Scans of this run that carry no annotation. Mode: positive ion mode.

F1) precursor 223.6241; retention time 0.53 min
strong (>30%): 84.0736 104.0469 147.1087 175.0876
medium (5-30%): 86.0890 99.0494 101.1006 125.0669 127.0823 129.0975 130.0646 130.0809 132.0977 133.1013 141.0981 158.0602 168.1059 169.0939 200.1235 203.0831 209.1264 215.1110
weak (<5%): 105.0514 106.0432 116.0647 148.1112 151.0831 154.0704 176.0903

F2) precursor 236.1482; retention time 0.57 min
strong (>30%): 84.0371 84.0732 129.0972 130.0447
medium (5-30%): 101.1008 115.0813 130.1004 147.0726 181.1303 183.1466 210.1579 211.1427 227.1005 228.1684
weak (<5%): 101.0641 102.0482 110.0651 131.0481 138.1230 146.0558 149.1136 200.1741 228.1033

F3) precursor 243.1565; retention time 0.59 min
strong (>30%): 86.0894
medium (5-30%): 84.0370 84.0734 87.0925 129.0975 130.0818 131.1132 147.1089 181.0946 208.1039 243.1561
weak (<5%): 83.0527 180.1107 209.0916 225.1220 226.1534

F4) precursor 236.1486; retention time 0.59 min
strong (>30%): 84.0371 84.0736 129.0972 130.0448
medium (5-30%): 86.0888 101.1008 110.0657 115.0813 130.1007 146.0563 147.0717 181.1303 183.1465 210.1589 227.1016 228.1682
weak (<5%): 85.0760 102.0503 131.0497 138.1240 149.1142 200.1714 211.1442 228.1043 229.1716

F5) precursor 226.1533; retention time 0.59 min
strong (>30%): 209.1264 226.1534
medium (5-30%): 84.0736 110.0652 125.0661 154.0689 181.1312 210.1288
weak (<5%): 86.0892 129.0971 153.0625 156.0736

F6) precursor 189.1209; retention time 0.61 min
strong (>30%): 86.0894
medium (5-30%): 84.0737 87.0930 164.1021 189.1211
weak (<5%): 104.0469 116.0656

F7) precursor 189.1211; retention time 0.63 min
strong (>30%): 86.0894
medium (5-30%): 84.0736 87.0942 142.1176 164.1013 189.1209
weak (<5%): 104.0482 116.0648 143.1223

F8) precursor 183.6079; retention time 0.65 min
strong (>30%): 86.0892 110.0656
medium (5-30%): 83.0531 93.0381 116.0658 138.0622 156.0730 166.0592
weak (<5%): 87.0924 111.0676

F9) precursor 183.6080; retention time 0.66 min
strong (>30%): 86.0893 110.0656
medium (5-30%): 83.0529 87.0925 111.0678 116.0656 138.0616 156.0737 166.0587
weak (<5%): 93.0380

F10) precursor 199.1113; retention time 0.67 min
strong (>30%): 86.0897 110.0642 143.1152 153.0986 181.0952
medium (5-30%): 83.0513 93.0387 95.0505 111.0658 138.0632 144.1157 154.1061 156.0735 166.0575 176.1072 178.1304
weak (<5%): 75.0483 90.0496 108.0404 120.0494 126.0500 128.0507 136.0818 141.0959 154.0646 154.0829 171.0958 171.1298 181.0470 181.1518 182.1168 183.1114

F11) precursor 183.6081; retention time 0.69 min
strong (>30%): 86.0894 110.0657
medium (5-30%): 83.0531 87.0929 111.0687 116.0655 138.0617 156.0736 166.0579
weak (<5%): 93.0386

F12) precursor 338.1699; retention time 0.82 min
strong (>30%): 84.0374 86.0891 102.0491 130.0452 148.0572 241.0813 241.1277 286.1505
medium (5-30%): 84.0734 87.0940 110.0667 112.0804 115.0810 129.1008 131.0473 149.0565 157.1057 173.0862 175.1168 181.0940 186.1205 195.1075 199.1072 213.0861 227.1019 242.0861 242.1320 244.1645 258.1541 259.0920 268.1696 269.1223 287.1548 304.6886
weak (<5%): 98.0565 183.1108

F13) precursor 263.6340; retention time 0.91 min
strong (>30%): 84.0370 86.0895 110.0656 227.1125
medium (5-30%): 85.0405 90.0486 102.0497 111.0669 138.0605 141.0608 143.1149 157.1309 158.1347 166.0569 169.0557 185.1265 199.1109 209.1024 210.1039 228.1153 244.1638 251.1461
weak (<5%): 113.0665 130.0804 147.1088 156.0724 171.1090 181.1052 223.1532 245.1685 254.1521 255.1310

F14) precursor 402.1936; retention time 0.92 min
strong (>30%): 84.0375 84.0736 102.0484 130.0455 148.0565 235.0909 332.1456
medium (5-30%): 85.0768 86.0889 101.1015 129.0973 157.0941 181.1312 185.0894 187.1054 199.0692 213.1216 215.1385 217.0818 230.1471 240.1345 241.1170 245.0750 258.1442 285.1494 314.1353 333.1477 355.1622 356.1445 373.1738 384.1816 384.6789 385.1816 393.1882 393.6885 394.1921

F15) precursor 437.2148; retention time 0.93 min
strong (>30%): 110.0654 156.0731 437.2153
medium (5-30%): 86.0893
weak (<5%): 111.0684 120.0767 154.0822 157.0754 203.0994 269.1610 391.2085 419.2035

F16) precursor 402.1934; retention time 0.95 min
strong (>30%): 84.0734 102.0488 148.0564 235.0903 332.1447
medium (5-30%): 84.0365 86.0888 129.0972 130.0461 167.0800 181.1314 185.0894 199.0696 215.1354 217.0795 240.1342 258.1451 285.1511 314.1347 314.6693 333.1476 355.1604 356.1483 373.1708 384.1819 384.6752 393.1885 393.6898
weak (<5%): 101.1018 139.0827 214.1149 236.0941 245.0768 306.1649 375.6705 385.1770

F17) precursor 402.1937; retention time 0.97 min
strong (>30%): 84.0370 84.0733 86.0890 102.0478 128.1026 129.0971 148.0552 215.1366 235.0918 332.1458
medium (5-30%): 85.0782 87.0499 116.0632 127.0820 130.0437 157.0899 183.1473 185.0897 186.1195 187.1082 203.1375 212.1013 213.1182 240.1346 257.1501 258.1398 274.1038 285.1505 286.1722 314.1334 325.1860 384.1823 384.6748 393.1902 393.6949 400.2182

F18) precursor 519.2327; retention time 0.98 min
strong (>30%): 102.0488 215.1380 225.1224 243.1337 259.0927 277.1025
medium (5-30%): 84.0375 86.0896 130.0453 148.0572 170.1142 197.1277 216.1425 241.0811 244.1361 260.0954 278.1063 302.1347 303.1372 326.1712 354.1681 372.1784 373.1843 390.1889 501.2184 519.2327
weak (<5%): 129.0621 141.0620 213.0870 355.1680

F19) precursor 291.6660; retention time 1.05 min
strong (>30%): 84.0370 84.0739 118.0809 129.0981 215.1370 260.1491 283.1511
medium (5-30%): 82.0615 86.0886 101.1023 102.0465 115.0453 115.0824 120.0761 129.0618 130.0653 130.1007 146.0593 157.1293 165.1396 167.0810 173.1254 187.1020 188.0676 205.0937 209.1281 222.1207 240.0951 240.1341 241.1375 254.1499 261.1502 269.1585 285.1244
weak (<5%): 87.0930 110.0698

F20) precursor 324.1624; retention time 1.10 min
strong (>30%): 164.0896 210.0870 229.1538 272.1350 292.1628
medium (5-30%): 86.0904 112.0803 120.0754 141.0983 157.1035 178.0899 183.1224 183.1455 195.0737 200.1484 201.0833 205.0971 211.0882 213.0856 230.1576 244.1634 251.0921 255.1068 269.1597 273.1349 301.1602
weak (<5%): 125.0688 131.0114 140.0780 147.1119 153.0603 154.0475 155.0849 174.1304 185.0935 227.1025

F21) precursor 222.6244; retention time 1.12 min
strong (>30%): 84.0368 130.0449 173.1247
medium (5-30%): 85.0411 86.0893 115.0805 136.0906 174.1296 201.1205
weak (<5%): 101.0653 102.0490 116.0829 128.1025 131.0501 147.0709 148.0555 181.0926 199.1052

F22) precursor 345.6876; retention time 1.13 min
strong (>30%): 86.0896
medium (5-30%): 84.0740 87.0918 116.0645 129.0972 130.0810 147.1082 157.0938 173.1248 187.1424 201.1237 205.0990 215.1371 230.1559 262.1388 310.1483
weak (<5%): 110.0654 142.1192 156.0749 183.1106 184.1064 229.1534 233.0947 244.1294 263.1441 268.1374 309.1483 326.1940

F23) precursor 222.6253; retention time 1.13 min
strong (>30%): 84.0370 130.0452 173.1259
medium (5-30%): 86.0899 115.0815 131.0480 136.0923 166.1192 201.1220
weak (<5%): 85.0406 148.0576 158.1016 174.1298 177.1125

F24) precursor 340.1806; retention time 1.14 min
strong (>30%): 110.0656 147.0730 155.0894 227.1021 244.1285 266.1249 323.1464
medium (5-30%): 84.0373 86.0893 101.0649 111.0684 115.0816 130.0449 186.0850 221.1038 245.1310 248.1136 249.0966 260.1145 267.1316 288.1089 299.1741 305.1363 324.1487
weak (<5%): 83.0525 148.0797 156.0868 158.0893 168.0746 176.0806 228.1041 229.1552 253.1637 287.1230 306.1356

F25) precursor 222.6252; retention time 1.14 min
strong (>30%): 84.0370 86.0894 115.0812 130.0453 173.1256
medium (5-30%): 102.0482 131.0486 136.0906 174.1286 201.1219
weak (<5%): 87.0480 166.1179 191.1064

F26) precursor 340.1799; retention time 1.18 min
strong (>30%): 110.0656 147.0722 155.0894 227.1017 244.1281 266.1241 323.1465
medium (5-30%): 84.0377 86.0894 101.0647 111.0691 115.0811 120.0753 130.0450 176.0795 186.0867 205.1215 221.1009 226.1175 245.1312 248.1121 249.0971 260.1147 267.1283 287.1262 288.1086 299.1723 305.1352 324.1462
weak (<5%): 83.0536 121.0358 138.0634 228.1060 235.1078 238.1316 271.1743

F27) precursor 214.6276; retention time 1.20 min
strong (>30%): 84.0373 130.0458 157.1303
medium (5-30%): 86.0890 115.0809 128.0940 131.0479 147.0723 185.1258
weak (<5%): 101.0656 102.0495 148.0562 158.1354 166.1187 186.1311 199.1044 213.0847

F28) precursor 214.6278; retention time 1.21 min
strong (>30%): 84.0365 86.0890 130.0449 157.1306
medium (5-30%): 102.0482 115.0811 128.0952 185.1266
weak (<5%): 85.0402 101.0625 116.0844 147.0732 158.1304 166.1192 169.1111 213.0850

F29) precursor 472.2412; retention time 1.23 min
strong (>30%): 229.1169 454.2302 472.2403
medium (5-30%): 83.0525 84.0375 102.0487 180.1104 181.0943 183.1098 208.1060 209.0903 230.1201 247.1269 338.1341 344.1817 355.1614 409.2087 455.2289 456.2282
weak (<5%): 118.0820 201.1217 210.0939 226.1161 310.1371 339.1406 437.2015

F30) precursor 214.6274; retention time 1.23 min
strong (>30%): 84.0373 130.0446 157.1308
medium (5-30%): 86.0892 115.0808 128.0944 185.1265
weak (<5%): 102.0503 131.0480 147.0726 158.1355 166.1211 181.0935 183.1502 187.1175 199.1030 213.1205

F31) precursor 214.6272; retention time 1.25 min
strong (>30%): 84.0377 86.0885 130.0450 185.1240 213.1184
medium (5-30%): 84.0730 85.0414 101.0710 102.0482 115.0823 118.0600 128.0636 128.0982 131.0509 132.0482 135.0844 143.9921 148.0560 151.0839 157.1300 158.1295 162.0046 166.0970 168.0990 168.1368 187.1202 188.1212 195.1146 205.0743
weak (<5%): 99.0755 103.0471 116.0852 147.0682 160.0930 179.1328 186.1209

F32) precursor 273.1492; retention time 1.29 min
strong (>30%): 86.0880 119.0769 140.0691 195.0754 213.0826 230.1128 231.1173
medium (5-30%): 84.0368 84.0738 88.0313 116.0629 129.0967 130.0447 144.0645 151.0516 152.0560 152.0818 155.0818 157.0806 167.0791 169.0501 169.1297 171.1119 185.0893 186.0836 199.0610 199.1061 201.1155 202.1173 208.1000 209.0947 213.1176 214.1169 215.1390 240.0974 240.1348

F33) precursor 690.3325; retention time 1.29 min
strong (>30%): 429.2338 690.3317
medium (5-30%): 86.0897 142.1173 187.1052 187.1426 189.0855 197.1254 215.1003 215.1379 217.0789 227.0642 244.0914 262.1028 312.1555 330.1654 361.1685 401.2427 430.2368 476.2004 558.2776 559.2826 673.3083
weak (<5%): 84.0375 129.0612 133.0567 171.0726 198.1287 199.0677 229.1188 313.1601 316.1509 344.1388 445.1996 530.2826 672.3199

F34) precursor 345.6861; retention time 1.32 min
strong (>30%): 84.0739 86.0890 88.0325 129.0975 134.0407 201.1219 228.1327 249.0734 343.2377
medium (5-30%): 84.0376 101.1017 116.0275 116.0648 118.0815 133.0566 157.0961 157.1320 167.1132 173.1255 174.1286 185.0894 187.1079 197.1628 199.1407 205.1008 211.1044 214.0357 214.1905 215.1006 229.1134 229.1570 231.0602 244.1273 246.1447 330.1655 344.1844

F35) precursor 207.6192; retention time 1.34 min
strong (>30%): 84.0368 86.0889 115.0807 130.0445 143.1133
medium (5-30%): 101.0647 147.0729 171.1085
weak (<5%): 85.0403 102.0506 162.1045 166.1193 199.1077

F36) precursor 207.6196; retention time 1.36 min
strong (>30%): 84.0373 86.0893 130.0450 143.1132
medium (5-30%): 101.0645 115.0815 131.0499 166.1196 171.1102
weak (<5%): 85.0424 144.1164 147.0674 162.1073 181.0949

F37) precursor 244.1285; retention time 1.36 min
strong (>30%): 147.0730 244.1279
medium (5-30%): 84.0368 86.0895 87.0942 120.0777 130.0459 197.1242 198.1292 225.1298 226.1236 227.1066
weak (<5%): 84.0774 98.0874 99.0584 100.0163 101.0604 104.0452 110.0548 114.0859 116.0700 125.0663 129.0969 132.0568 148.0731 148.0869 170.0559 171.1399 175.0840 175.1051 186.1687 195.1121 199.1369 203.0760 228.0962 242.1934

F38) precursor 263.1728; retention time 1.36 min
strong (>30%): 86.0894 157.1312 244.1657 245.0924
medium (5-30%): 84.0723 87.0939 126.0527 129.0982 130.0596 130.0818 147.1099 158.1317 171.1098 175.0873 185.1270 203.0828 213.1229 232.1157 245.1684 246.0906
weak (<5%): 85.0234 98.0538 120.0769 197.1240 204.0253 204.0757 226.1580 256.0718

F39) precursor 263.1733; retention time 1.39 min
strong (>30%): 86.0890 157.1302 244.1661
medium (5-30%): 84.0748 129.0993 130.0575 130.0830 147.1089 158.1331 171.1111 175.0842 185.1271 213.1195 226.1559 234.1314 245.0906 245.1707
weak (<5%): 84.0361 87.0931 91.0469 102.0486 110.0642 126.0485 127.0478 131.0879 167.1136 189.0672 251.1384

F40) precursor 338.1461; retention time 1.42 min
strong (>30%): 84.0366 102.0485 130.0460 148.0555 157.0947 199.0689 245.0739
medium (5-30%): 84.0733 88.0313 116.0651 129.0616 129.0990 139.0834 149.0603 155.0802 167.0782 181.0578 185.0912 187.1051 193.0943 207.1049 217.0811 227.0662 233.1102 235.0912 244.1279 244.1638 246.0831 296.1233 298.1381 299.1425 311.1355 314.1351 326.1412 327.1357 332.1448

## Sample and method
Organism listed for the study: Homo sapiens
Instrument: maXis
Preparation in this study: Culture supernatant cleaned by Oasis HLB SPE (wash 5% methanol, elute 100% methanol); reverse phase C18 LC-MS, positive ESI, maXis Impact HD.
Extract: SPE, 100% methanol elution
Method: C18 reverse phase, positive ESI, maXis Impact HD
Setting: aerobic
Material: culture supernatant
Medium: tryptic soy broth
Dataset: HMP cultures full set
Keywords: bacteria, cultures, gut
